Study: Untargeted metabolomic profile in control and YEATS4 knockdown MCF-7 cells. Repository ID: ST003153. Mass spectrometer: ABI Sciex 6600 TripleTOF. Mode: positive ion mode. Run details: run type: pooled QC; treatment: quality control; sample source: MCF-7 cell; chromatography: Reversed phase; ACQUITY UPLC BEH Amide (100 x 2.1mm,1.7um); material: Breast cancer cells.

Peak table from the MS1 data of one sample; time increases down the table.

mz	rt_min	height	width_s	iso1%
388.209	6.61	4.5e3	3	-
733.324	6.61	2.9e3	4	40
673.391	6.61	1.8e3	5	-
489.259	6.61	1.5e3	5	-
286.151	6.62	5.0e3	4	16
100.938	6.62	2.3e3	129	-
399.162	6.62	2.1e3	6	-
909.483	6.62	1.9e3	5	55
560.101	6.64	8.8e3	3	-
302.147	6.64	7.7e3	5	18
210.095	6.64	6.0e3	4	-
808.431	6.64	5.4e3	4	43
982.437	6.64	4.1e3	4	51
317.206	6.64	3.4e3	5	-
249.106	6.64	3.3e3	4	-
473.778	6.64	3.2e3	11	19
433.210	6.64	2.4e3	4	-
529.330	6.64	2.3e3	5	37
507.287	6.64	2.3e3	4	-
352.069	6.64	2.1e3	5	-
669.346	6.64	1.8e3	4	-
455.243	6.64	1.8e3	7	53
275.146	6.65	5.9e3	3	-
274.113	6.65	5.1e3	7	-
602.257	6.65	4.8e3	3	-
486.246	6.65	3.8e3	4	-
404.717	6.65	2.0e3	4	-
128.074	6.65	2.0e3	29	-
347.217	6.65	1.5e3	6	-
205.092	6.66	1.1e4	10	-
530.801	6.66	5.8e3	4	-
486.252	6.66	3.5e3	4	-
248.171	6.66	3.2e3	4	-
470.281	6.66	2.6e3	4	-
1060.600	6.66	2.3e3	4	53
361.187	6.67	1.4e4	3	-
666.160	6.67	7.0e3	7	29
244.175	6.67	4.5e3	4	-
353.949	6.67	4.3e3	25	-
250.996	6.67	3.9e3	24	-
